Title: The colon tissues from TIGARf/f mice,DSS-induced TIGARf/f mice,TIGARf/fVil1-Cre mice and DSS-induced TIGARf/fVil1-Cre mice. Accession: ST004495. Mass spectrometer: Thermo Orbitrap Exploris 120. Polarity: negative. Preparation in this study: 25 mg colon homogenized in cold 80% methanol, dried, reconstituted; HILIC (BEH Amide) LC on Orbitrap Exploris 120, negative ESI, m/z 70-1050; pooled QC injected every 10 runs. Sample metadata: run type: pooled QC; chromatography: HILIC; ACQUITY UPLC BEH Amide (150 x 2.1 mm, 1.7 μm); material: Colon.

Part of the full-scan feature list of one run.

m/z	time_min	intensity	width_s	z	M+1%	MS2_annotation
93.0207	0.04	5.0e5	2	1	3
85.0043	0.05	1.1e6	5	-	-
73.0295	0.07	3.2e5	13	-	-
141.0169	0.10	3.5e6	10	-	-
85.0043	0.13	1.1e6	5	-	-
93.0207	0.17	5.7e5	5	-	-
141.0169	0.20	3.5e6	4	-	-
85.0043	0.22	1.2e6	6	-	-
93.0207	0.22	5.6e5	2	-	-
93.0207	0.27	6.0e5	2	1	4
143.1078	0.27	3.7e5	17	-	-
93.0207	0.34	6.2e5	3	-	-
141.0169	0.43	3.5e6	15	-	-
93.0207	0.50	5.8e5	1	-	-
141.0169	0.57	3.5e6	8	-	-
85.0043	0.60	1.2e6	9	-	-
93.0207	0.62	6.3e5	4	-	-
143.1078	0.63	3.7e5	9	-	-
85.0043	0.65	1.2e6	4	-	-
141.0169	0.67	3.5e6	7	-	-
85.0043	0.71	1.4e6	8	-	-
145.9996	0.71	3.2e5	2	-	-
148.9993	0.74	6.6e5	2	1	6	C6HN2O3-
98.9491	0.74	3.3e5	2	-	-
93.0207	0.80	6.9e5	7	-	-
93.0095	0.80	3.6e5	3	1	3
115.9812	0.80	3.5e5	2	-	-
85.0043	0.84	1.1e6	4	-	-
143.1078	0.86	3.6e5	11	-	-
135.9710	0.87	4.3e6	2	1	2	C2H2NO4S-
153.0193	0.89	6.3e5	2	1	7
141.0169	0.90	3.1e6	5	-	-
118.9926	0.93	3.5e5	2	-	-
141.0169	0.96	4.0e6	2	1	5
124.9993	0.96	3.6e5	2	1	4
126.9050	0.99	4.5e6	2	-	-
93.0207	0.99	7.5e5	3	-	-
134.8947	0.99	4.1e5	8	-	-
136.9993	0.99	3.9e5	2	-	-
155.0269	1.00	1.3e6	2	1	9
85.0043	1.00	1.2e6	12	-	-
143.1078	1.02	3.3e5	7	-	-
158.0611	1.03	7.8e5	2	1	8
152.0353	1.03	4.1e5	2	1	8
151.0401	1.05	8.8e5	2	1	9
138.0197	1.07	2.8e6	2	1	6
144.0455	1.07	1.0e6	2	1	9
153.0227	1.08	4.1e5	2	1	6
112.9856	1.09	5.5e6	2	1	2
135.0452	1.09	1.2e6	3	1	9
121.0295	1.10	2.5e6	2	1	7
93.0207	1.10	8.0e5	7	-	-
146.0248	1.10	6.3e5	2	1	9
116.9286	1.13	5.3e6	22	-	-
129.0558	1.13	6.0e5	3	1	7	C6H9O3-
93.0207	1.14	6.1e5	3	-	-
85.0043	1.15	1.2e6	9	-	-
135.0452	1.18	6.7e5	3	1	9
85.0044	1.21	1.0e6	2	-	-
93.0207	1.22	6.7e5	3	-	-
115.0401	1.22	6.2e5	3	1	5
82.9541	1.23	3.5e5	2	-	-
84.9512	1.25	4.9e5	2	-	-
121.0295	1.26	1.4e6	5	1	7	C7H5O2-
93.0207	1.26	6.7e5	3	-	-
143.1078	1.28	1.5e6	2	1	9
141.0169	1.29	3.5e6	11	-	-
85.0043	1.31	1.3e6	11	-	-
93.0207	1.32	6.9e5	4	-	-
157.1234	1.34	7.5e6	2	1	8
93.0207	1.35	7.5e5	3	-	-
134.8947	1.36	7.3e5	3	-	-
137.0244	1.38	9.3e6	2	1	8
143.1077	1.38	2.2e6	2	1	9
93.0346	1.38	1.1e6	2	-	-
119.9761	1.38	3.6e5	4	1	2	C2H2NO3S-
87.0087	1.38	3.6e5	2	-	-
153.9816	1.40	1.8e6	3	1	2
95.0251	1.41	8.5e5	2	1	4
141.0169	1.42	5.1e6	9	1	5
110.9758	1.45	1.5e6	4	1	1
73.0295	1.45	3.8e5	6	-	-
93.0207	1.46	6.8e5	4	-	-
87.0088	1.48	8.7e5	4	1	3
97.0295	1.48	4.7e5	4	1	5	C5H5O2-
73.0295	1.48	4.2e5	3	-	-
146.9660	1.52	2.7e6	25	-	-
85.0044	1.54	9.6e5	2	-	-
85.0043	1.60	1.0e6	7	-	-
153.9816	1.61	6.1e5	4	1	2
93.0207	1.62	6.3e5	3	-	-
141.0169	1.64	3.9e6	10	-	-
116.9286	1.67	2.4e6	11	-	-
141.0169	1.68	4.1e6	11	-	-
93.0207	1.72	6.1e5	9	-	-
115.0765	1.74	4.9e5	3	1	6
85.0043	1.77	1.2e6	8	-	-
85.0043	1.81	1.2e6	4	-	-
85.0044	1.84	1.0e6	2	-	-
125.0357	1.86	6.8e5	8	1	5
141.0169	1.86	3.9e6	7	-	-
116.9286	1.86	2.2e6	7	-	-
93.0207	1.90	6.1e5	3	-	-
93.0207	1.94	6.3e5	2	-	-
85.0044	1.96	8.6e5	2	-	-
129.0194	1.97	1.6e6	6	1	6	C5H5O4-
85.0295	1.97	4.2e5	6	1	5
99.0088	1.97	3.3e5	4	1	5
149.9866	1.99	9.8e5	3	1	3
122.9758	1.99	4.7e5	3	1	2	C2H3O4S-
79.9573	1.99	3.6e5	2	-	-
101.0244	2.01	7.6e5	3	1	4
71.0139	2.01	7.2e5	4	1	4
79.9573	2.02	1.5e6	2	-	-
89.0244	2.02	3.3e5	2	-	-
79.9573	2.07	2.3e6	3	-	-
119.9760	2.08	5.1e7	5	-	-	C2H2NO3S-
141.0169	2.08	3.7e6	3	-	-
116.9286	2.08	2.0e6	10	-	-
148.0332	2.09	4.0e5	2	-	-
158.0611	2.10	6.9e5	18	1	8
71.0139	2.10	5.8e5	5	1	4
96.0203	2.10	4.6e5	7	-	-
147.0299	2.11	1.6e7	4	1	6
141.0169	2.11	3.7e6	7	-	-
129.0193	2.11	3.4e6	4	1	6	C5H5O4-
99.0088	2.11	1.2e6	4	1	4
101.0244	2.11	1.1e6	3	1	4
111.0088	2.11	8.8e5	3	1	6	C5H3O3-
75.0088	2.11	7.3e5	4	1	2
89.0244	2.11	6.5e5	4	1	3
71.0138	2.11	6.3e5	2	1	4
85.0295	2.11	5.6e5	4	1	5
149.0608	2.11	3.7e5	6	-	-
83.0138	2.11	3.6e5	4	1	5	C4H3O2-
120.0314	2.14	2.4e6	11	-	-
134.0473	2.14	5.3e5	17	-	-	C5H4N5-
79.9573	2.15	2.9e6	4	-	-
85.0043	2.15	1.3e6	23	-	-
85.0295	2.15	3.2e5	2	-	-
144.0455	2.16	6.4e5	15	1	10
79.9573	2.17	3.6e6	2	-	-
112.9858	2.17	5.7e5	3	-	-
119.9761	2.18	7.8e7	9	1	2	C2H2NO3S-
120.9755	2.18	5.5e5	12	1	4
93.0207	2.19	1.7e6	12	-	-
129.0557	2.19	5.2e5	5	-	-	C6H9O3-
89.9655	2.19	3.4e5	10	-	-
135.0425	2.20	4.2e5	17	1	6	C4H3N6-
111.0200	2.21	4.6e7	5	1	5
96.0203	2.21	5.7e5	15	1	5
80.0016	2.21	3.7e5	5	-	-
119.9798	2.22	1.1e6	8	-	-
119.9825	2.23	4.2e5	7	-	-
116.9286	2.24	1.9e6	8	-	-
149.0608	2.26	4.6e5	8	1	11	C9H9O2-
72.9931	2.27	3.7e5	2	-	-
141.0169	2.28	3.5e6	6	-	-
93.0207	2.29	1.1e6	4	-	-
129.0557	2.30	6.5e5	10	1	7	C6H9O3-
72.9932	2.33	3.6e6	3	1	2
72.9931	2.38	3.9e6	8	1	3
85.0044	2.40	9.6e5	4	-	-
141.0169	2.45	3.5e6	10	-	-
93.0207	2.45	7.8e5	5	-	-
80.9652	2.49	3.5e5	3	-	-
72.9931	2.52	3.1e6	7	1	2
134.8947	2.52	5.1e5	5	-	-
119.9761	2.53	5.5e6	5	-	-
85.0043	2.53	1.2e6	7	-	-
153.9816	2.53	9.5e5	7	1	2
80.9652	2.53	4.5e5	4	-	-
93.0207	2.55	7.9e5	5	-	-
141.0169	2.57	3.1e6	5	-	-
116.9286	2.60	1.4e6	6	-	-
146.9660	2.64	1.1e6	36	-	-
80.9168	2.64	5.0e5	2	-	-
119.9761	2.65	3.9e6	5	-	-	C2H2NO3S-
141.0169	2.65	3.6e6	5	-	-
93.0207	2.65	7.7e5	6	-	-
78.9189	2.66	1.7e6	2	-	-
85.0043	2.66	1.2e6	5	-	-
113.0245	2.67	4.9e5	5	-	-
87.0088	2.67	4.2e5	6	-	-
71.0139	2.67	3.4e5	7	-	-
80.9168	2.68	2.5e6	3	-	-
85.0043	2.69	8.9e5	3	-	-
119.9761	2.70	3.9e6	4	-	-	C2H2NO3S-
72.9932	2.70	6.8e5	3	-	-
135.0452	2.71	1.1e6	8	1	9	C8H7O2-
85.0295	2.71	1.0e6	6	-	-	C4H5O2-
85.0044	2.71	1.0e6	6	-	-
87.0088	2.71	5.5e5	2	-	-
113.0245	2.75	1.0e6	4	-	-
89.0244	2.75	4.3e5	4	-	-
72.9931	2.78	4.8e5	10	-	-
85.0295	2.79	1.6e6	6	-	-	C4H5O2-
89.0244	2.83	5.7e5	5	-	-
85.0044	2.85	1.1e6	5	-	-
112.9993	2.85	7.5e5	7	1	4
